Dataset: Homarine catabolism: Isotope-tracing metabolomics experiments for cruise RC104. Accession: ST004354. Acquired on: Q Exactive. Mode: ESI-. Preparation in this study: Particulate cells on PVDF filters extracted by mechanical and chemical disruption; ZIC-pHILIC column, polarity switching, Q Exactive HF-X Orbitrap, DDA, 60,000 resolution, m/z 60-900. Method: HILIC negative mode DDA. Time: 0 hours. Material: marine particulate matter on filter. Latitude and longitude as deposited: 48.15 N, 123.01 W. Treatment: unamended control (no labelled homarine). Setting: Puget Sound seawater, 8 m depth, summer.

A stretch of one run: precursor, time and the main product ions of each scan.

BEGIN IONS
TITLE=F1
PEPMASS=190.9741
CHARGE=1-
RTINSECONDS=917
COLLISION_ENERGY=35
190.974 100
164.939 7
90.970 3
132.983 2
150.959 2
111.007 1
108.056 1
74.993 1
85.028 1
134.981 1
76.990 1
87.007 1
END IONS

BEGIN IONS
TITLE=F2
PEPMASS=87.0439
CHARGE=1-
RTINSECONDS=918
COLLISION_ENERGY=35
87.044 100
78.999 5
79.089 4
END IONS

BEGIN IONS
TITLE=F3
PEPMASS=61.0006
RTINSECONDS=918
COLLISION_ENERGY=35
60.992 100
END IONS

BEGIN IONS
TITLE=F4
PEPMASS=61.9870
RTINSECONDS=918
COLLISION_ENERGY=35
61.987 100
61.995 28
60.992 1
END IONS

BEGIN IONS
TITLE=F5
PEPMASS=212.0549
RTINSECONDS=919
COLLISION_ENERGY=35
64.969 100
148.112 61
63.961 48
141.001 40
146.097 37
92.049 29
136.043 22
156.012 19
134.027 4
93.033 4
END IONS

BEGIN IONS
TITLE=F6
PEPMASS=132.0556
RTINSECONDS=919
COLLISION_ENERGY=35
91.029 100
132.056 95
67.029 71
105.045 30
74.993 21
81.045 20
65.013 15
64.018 8
77.013 6
93.000 5
50.002 5
90.034 4
64.089 3
59.061 3
128.038 3
77.931 3
END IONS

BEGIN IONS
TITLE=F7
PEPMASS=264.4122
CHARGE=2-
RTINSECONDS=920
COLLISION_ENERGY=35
290.922 100
224.942 72
251.921 64
225.443 63
237.932 62
238.433 60
308.933 60
251.422 59
238.931 57
250.922 45
219.070 44
215.937 42
74.993 38
238.948 35
316.902 28
216.437 28
264.412 27
259.927 22
END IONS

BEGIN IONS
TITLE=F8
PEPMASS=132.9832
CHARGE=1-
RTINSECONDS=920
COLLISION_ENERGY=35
132.983 100
74.993 8
93.000 3
65.013 2
91.029 2
106.040 2
82.040 1
END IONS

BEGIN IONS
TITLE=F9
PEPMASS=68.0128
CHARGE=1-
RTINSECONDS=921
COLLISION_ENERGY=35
68.013 100
50.002 35
65.997 3
END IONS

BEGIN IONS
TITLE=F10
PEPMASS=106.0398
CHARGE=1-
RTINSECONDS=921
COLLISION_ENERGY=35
106.040 100
65.013 14
64.018 12
79.029 1
59.995 1
END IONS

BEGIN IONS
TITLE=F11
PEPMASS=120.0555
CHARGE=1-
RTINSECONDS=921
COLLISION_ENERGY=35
120.056 100
65.013 4
94.992 4
79.029 3
61.987 3
65.997 2
64.984 2
END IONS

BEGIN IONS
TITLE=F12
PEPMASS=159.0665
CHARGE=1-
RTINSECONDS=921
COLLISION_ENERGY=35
78.918 100
74.993 90
106.040 80
159.067 63
132.056 56
65.013 47
118.941 37
76.990 26
118.040 25
93.053 19
119.048 16
135.982 13
91.029 12
132.983 11
140.964 11
90.970 10
116.024 9
97.065 8
END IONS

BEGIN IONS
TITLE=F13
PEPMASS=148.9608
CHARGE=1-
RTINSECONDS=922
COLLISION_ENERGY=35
148.961 100
74.993 56
106.040 2
75.993 2
90.970 1
END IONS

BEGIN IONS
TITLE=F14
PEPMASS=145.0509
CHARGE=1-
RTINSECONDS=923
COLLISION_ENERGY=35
118.040 100
145.051 31
100.925 7
127.149 7
64.018 6
79.956 5
74.035 5
END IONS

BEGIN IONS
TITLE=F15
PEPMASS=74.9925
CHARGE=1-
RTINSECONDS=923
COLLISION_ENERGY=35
74.993 100
END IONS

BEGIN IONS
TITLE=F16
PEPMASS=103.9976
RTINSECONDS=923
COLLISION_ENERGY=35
60.008 100
64.006 14
54.972 11
52.904 11
63.999 10
END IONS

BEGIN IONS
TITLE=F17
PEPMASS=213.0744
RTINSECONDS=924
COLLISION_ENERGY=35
213.078 100
64.969 20
149.115 11
63.961 10
147.100 7
142.004 5
141.001 4
93.053 3
92.049 3
136.043 3
157.015 2
137.046 2
148.112 1
156.011 1
65.968 1
146.096 1
66.965 1
134.027 1
END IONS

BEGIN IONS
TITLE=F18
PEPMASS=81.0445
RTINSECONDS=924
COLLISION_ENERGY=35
81.045 100
65.013 18
64.018 4
78.958 1
END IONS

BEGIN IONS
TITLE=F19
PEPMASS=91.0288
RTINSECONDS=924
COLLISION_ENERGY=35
91.029 100
74.990 69
50.002 23
70.884 5
87.069 4
END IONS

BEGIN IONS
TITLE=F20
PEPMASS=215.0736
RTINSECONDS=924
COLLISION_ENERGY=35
215.074 100
66.965 24
148.961 18
149.115 13
65.957 10
147.100 8
144.000 6
93.053 5
142.996 4
174.940 4
144.008 4
192.951 4
74.993 3
92.049 3
159.011 2
132.983 2
138.038 2
139.042 2
END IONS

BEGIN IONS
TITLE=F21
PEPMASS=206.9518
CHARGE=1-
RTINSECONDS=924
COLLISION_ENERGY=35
206.952 100
132.983 6
74.992 1
188.941 1
END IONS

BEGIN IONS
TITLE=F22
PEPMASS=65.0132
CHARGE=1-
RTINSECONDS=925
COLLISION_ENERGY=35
65.013 100
64.005 2
64.969 1
63.961 1
END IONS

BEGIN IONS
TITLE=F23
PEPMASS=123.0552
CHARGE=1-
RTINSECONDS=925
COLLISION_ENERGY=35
123.055 100
81.045 93
82.029 29
58.029 16
64.018 16
65.013 12
95.060 8
56.995 7
96.044 7
104.074 6
112.967 5
END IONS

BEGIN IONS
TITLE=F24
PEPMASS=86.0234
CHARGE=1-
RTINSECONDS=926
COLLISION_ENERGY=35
86.023 100
63.980 9
73.005 9
78.079 8
END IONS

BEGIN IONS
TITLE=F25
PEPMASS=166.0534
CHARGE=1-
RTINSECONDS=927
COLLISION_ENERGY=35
166.054 100
79.956 46
80.964 4
124.051 3
82.040 2
74.993 2
97.039 2
136.052 2
103.980 1
121.029 1
88.861 1
END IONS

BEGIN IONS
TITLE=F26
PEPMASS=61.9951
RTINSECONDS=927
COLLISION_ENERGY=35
61.987 100
61.995 30
60.992 1
END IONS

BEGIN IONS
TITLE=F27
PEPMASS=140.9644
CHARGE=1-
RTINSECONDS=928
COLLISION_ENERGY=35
74.993 100
63.961 5
END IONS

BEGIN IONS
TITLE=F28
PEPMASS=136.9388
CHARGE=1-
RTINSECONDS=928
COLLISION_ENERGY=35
136.939 100
78.958 1
93.033 1
110.034 1
END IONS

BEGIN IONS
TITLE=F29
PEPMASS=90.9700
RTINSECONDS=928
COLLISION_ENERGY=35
90.970 100
74.990 9
50.002 2
59.966 1
END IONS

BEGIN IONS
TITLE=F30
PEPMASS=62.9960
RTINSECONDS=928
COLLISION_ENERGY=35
62.996 100
60.992 1
END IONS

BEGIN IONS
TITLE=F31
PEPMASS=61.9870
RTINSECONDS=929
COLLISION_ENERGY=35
61.987 100
61.995 30
60.992 1
END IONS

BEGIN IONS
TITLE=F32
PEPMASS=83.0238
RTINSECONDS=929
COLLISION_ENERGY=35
83.024 100
65.013 1
56.000 1
END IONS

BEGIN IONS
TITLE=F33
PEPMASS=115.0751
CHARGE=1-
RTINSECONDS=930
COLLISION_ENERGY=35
115.075 100
74.993 40
73.039 17
71.049 14
97.930 11
71.013 10
89.013 6
96.926 4
58.029 4
END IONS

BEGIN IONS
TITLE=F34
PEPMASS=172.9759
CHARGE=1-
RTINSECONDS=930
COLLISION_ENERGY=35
132.983 100
172.976 90
74.993 51
90.970 15
154.947 9
154.959 8
132.056 5
91.029 4
65.013 4
146.035 3
133.984 3
119.024 3
END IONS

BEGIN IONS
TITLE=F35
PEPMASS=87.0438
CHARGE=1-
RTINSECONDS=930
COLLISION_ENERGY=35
87.044 100
73.016 5
69.933 5
END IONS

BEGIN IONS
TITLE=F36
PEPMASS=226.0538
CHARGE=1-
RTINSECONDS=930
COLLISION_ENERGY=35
57.033 100
156.012 95
226.054 53
141.000 22
218.932 10
92.049 8
212.942 6
74.993 5
199.062 3
140.994 3
152.917 3
64.969 3
128.967 3
183.788 2
72.094 2
70.968 2
209.787 2
111.989 2
END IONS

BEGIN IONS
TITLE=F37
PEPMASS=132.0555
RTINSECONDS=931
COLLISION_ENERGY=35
91.029 100
132.056 87
67.029 75
105.045 33
74.993 27
81.045 23
65.013 17
58.029 8
77.013 6
64.018 5
130.039 4
79.915 3
END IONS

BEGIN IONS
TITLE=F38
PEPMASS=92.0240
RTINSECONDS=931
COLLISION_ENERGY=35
65.013 100
92.024 74
50.002 9
51.006 3
END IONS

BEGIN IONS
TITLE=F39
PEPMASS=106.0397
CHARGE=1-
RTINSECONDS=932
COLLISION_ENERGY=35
106.040 100
65.013 16
64.018 12
79.029 1
END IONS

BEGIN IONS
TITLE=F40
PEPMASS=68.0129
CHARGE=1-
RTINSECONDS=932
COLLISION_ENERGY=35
68.013 100
50.002 34
65.997 2
END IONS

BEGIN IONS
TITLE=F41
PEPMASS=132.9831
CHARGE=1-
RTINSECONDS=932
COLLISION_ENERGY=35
132.983 100
74.993 9
93.000 3
65.013 2
91.029 1
106.040 1
67.029 1
END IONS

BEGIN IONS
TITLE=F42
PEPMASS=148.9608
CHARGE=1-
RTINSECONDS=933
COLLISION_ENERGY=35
148.961 100
74.993 62
106.040 2
75.993 1
END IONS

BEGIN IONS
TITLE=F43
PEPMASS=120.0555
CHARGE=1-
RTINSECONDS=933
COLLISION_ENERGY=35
120.056 100
79.029 4
94.992 4
61.987 3
65.013 2
93.045 2
105.032 2
79.017 1
END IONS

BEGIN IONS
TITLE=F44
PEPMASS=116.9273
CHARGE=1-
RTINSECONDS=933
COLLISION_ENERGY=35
116.927 100
99.925 21
90.008 6
73.028 6
57.033 1
59.013 1
76.990 1
58.898 1
END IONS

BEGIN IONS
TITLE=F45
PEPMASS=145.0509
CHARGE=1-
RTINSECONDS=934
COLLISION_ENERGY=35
118.040 100
145.051 46
100.925 15
77.013 10
97.949 6
END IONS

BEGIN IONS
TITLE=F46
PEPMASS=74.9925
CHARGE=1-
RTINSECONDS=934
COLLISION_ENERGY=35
74.993 100
59.966 1
END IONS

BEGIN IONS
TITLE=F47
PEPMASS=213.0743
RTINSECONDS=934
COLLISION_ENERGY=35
213.078 100
64.969 21
149.115 12
63.961 10
147.100 7
142.004 5
141.001 4
93.053 3
92.049 3
136.043 3
157.015 2
137.046 2
65.968 2
148.112 2
156.012 1
146.097 1
66.965 1
END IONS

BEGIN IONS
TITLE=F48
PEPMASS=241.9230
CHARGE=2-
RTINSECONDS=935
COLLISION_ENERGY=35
241.923 100
74.993 77
228.933 76
215.943 37
229.433 32
202.954 26
220.917 23
203.455 19
228.944 17
216.444 16
246.327 15
228.904 14
215.954 13
330.914 13
229.445 12
450.157 11
333.787 11
94.628 11
END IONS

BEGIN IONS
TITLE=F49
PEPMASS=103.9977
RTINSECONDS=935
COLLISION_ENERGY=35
60.008 100
73.989 14
65.933 13
62.926 13
END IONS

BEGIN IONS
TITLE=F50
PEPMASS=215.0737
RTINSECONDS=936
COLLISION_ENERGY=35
215.074 100
66.965 22
148.961 17
149.115 14
65.957 12
147.100 8
144.008 5
144.000 5
174.940 5
93.053 4
142.996 4
192.951 4
92.049 3
159.011 3
74.993 2
132.983 2
138.038 2
188.953 2
END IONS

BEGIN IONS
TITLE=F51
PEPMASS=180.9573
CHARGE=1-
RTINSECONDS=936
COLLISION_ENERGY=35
74.993 100
140.965 50
158.975 14
180.957 4
66.962 2
168.988 2
END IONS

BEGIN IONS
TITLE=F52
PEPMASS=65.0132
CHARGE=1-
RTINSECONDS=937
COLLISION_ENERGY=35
65.013 100
64.005 2
64.969 1
END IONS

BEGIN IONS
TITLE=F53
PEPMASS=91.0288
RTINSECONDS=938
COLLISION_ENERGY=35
91.029 100
74.989 41
50.002 22
59.966 4
87.961 3
END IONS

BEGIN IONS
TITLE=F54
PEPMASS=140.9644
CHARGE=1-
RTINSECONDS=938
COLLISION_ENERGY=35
74.993 100
63.961 5
END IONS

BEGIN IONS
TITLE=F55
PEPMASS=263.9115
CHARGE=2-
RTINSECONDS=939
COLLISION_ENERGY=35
237.932 100
224.943 85
250.923 84
215.937 67
238.432 49
250.908 42
259.927 42
251.422 34
263.912 29
250.412 29
259.428 23
228.927 23
216.438 22
237.920 19
225.443 19
246.937 19
202.947 17
260.426 16
END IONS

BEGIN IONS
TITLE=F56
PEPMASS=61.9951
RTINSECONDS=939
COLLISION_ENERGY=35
61.987 100
61.995 31
60.992 1
END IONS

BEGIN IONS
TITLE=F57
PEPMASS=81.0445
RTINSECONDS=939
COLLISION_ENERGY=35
81.045 100
65.013 21
64.018 5
78.958 1
END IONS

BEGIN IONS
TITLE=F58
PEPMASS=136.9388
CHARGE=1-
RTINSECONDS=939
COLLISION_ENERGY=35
136.939 100
93.033 1
78.958 1
67.029 1
126.851 1
65.997 1
END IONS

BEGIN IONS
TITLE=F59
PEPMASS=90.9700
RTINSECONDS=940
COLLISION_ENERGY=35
90.970 100
74.990 9
50.002 5
64.018 1
59.966 1
63.925 1
64.085 1
END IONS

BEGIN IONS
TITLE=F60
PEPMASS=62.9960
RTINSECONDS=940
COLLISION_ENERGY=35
62.996 100
60.992 1
END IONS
